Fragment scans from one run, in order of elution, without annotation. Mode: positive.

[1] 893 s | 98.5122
- strong (20-100%): 87.0046, 96.0094
- medium (5-20%): 86.0057, 90.9470
- weak (0-5%): 77.9989, 95.0129, 97.0097

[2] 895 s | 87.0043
- strong (20-100%): 87.0030
- medium (5-20%): 74.9368, 77.9979, 83.9490, 84.0320

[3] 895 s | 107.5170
- strong (20-100%): 79.0196, 86.0068, 95.0129, 105.9998
- medium (5-20%): 77.0008, 88.9533, 93.0191, 96.0113, 97.9551, 97.9821, 104.9999, 105.0630

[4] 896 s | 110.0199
- strong (20-100%): 87.0044, 96.0094, 99.0129
- medium (5-20%): 77.9992, 86.0064, 105.0149
- weak (0-5%): 95.0122, 98.0146, 99.9474, 108.0188

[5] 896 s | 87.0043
- strong (20-100%): 86.0071, 87.0046
- medium (5-20%): 86.5026

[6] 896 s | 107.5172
- strong (20-100%): 77.0007, 86.0047, 86.9989, 90.9470, 95.0093, 96.0113, 97.9813, 103.9417, 104.0182, 105.9967
- medium (5-20%): 88.9311, 88.9532, 101.9457

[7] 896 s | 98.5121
- strong (20-100%): 87.0044, 96.0094
- medium (5-20%): 77.9988, 86.0063
- weak (0-5%): 90.9472, 95.0113

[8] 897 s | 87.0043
- strong (20-100%): 87.0046
- medium (5-20%): 78.0004

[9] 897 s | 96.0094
- strong (20-100%): 86.0106, 87.0045, 94.0127, 96.0104
- medium (5-20%): 75.9702, 79.0213, 85.0047, 90.9459

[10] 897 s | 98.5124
- strong (20-100%): 87.0046, 96.0096
- medium (5-20%): 77.9994, 86.0071, 90.9483
- weak (0-5%): 97.0100

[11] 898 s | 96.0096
- strong (20-100%): 86.0074, 87.0046, 96.0099
- medium (5-20%): 77.9982, 90.9473
- weak (0-5%): 81.9377, 94.0647

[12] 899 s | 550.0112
- strong (20-100%): 526.9913, 527.4943, 538.5026, 539.0023
- medium (5-20%): 115.9577, 133.9707, 318.7903, 537.5027, 538.0056, 539.5039
- weak (0-5%): 230.8932, 336.8027, 482.7307, 527.9906, 529.7179, 539.1410

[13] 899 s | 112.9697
- strong (20-100%): 88.0046, 90.9478, 97.0100, 98.0081, 100.9431, 106.0151
- medium (5-20%): 88.9522, 89.0030, 99.0131, 107.0122, 108.9590
- weak (0-5%): 87.0053, 91.9476, 110.0175

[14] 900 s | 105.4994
- strong (20-100%): 75.9351, 78.0074, 79.0223, 82.0183, 82.9678, 86.9589, 87.0022, 87.9053, 88.0033, 90.0000, 90.9478, 95.9510, 96.0109, 96.9895, 97.0090, 98.0433, 99.9478, 101.0214

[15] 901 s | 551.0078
- strong (20-100%): 526.9923, 527.4939, 538.4997, 539.0030, 539.5032
- medium (5-20%): 115.9592, 133.9690, 525.9879, 526.4944, 527.9913, 536.9991, 537.5021, 540.5041, 545.9597
- weak (0-5%): 95.0084, 453.9451, 526.8895, 528.9890, 538.0082

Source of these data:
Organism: Mus musculus
Mass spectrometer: maXis
Health: autism spectrum disorder model
Study: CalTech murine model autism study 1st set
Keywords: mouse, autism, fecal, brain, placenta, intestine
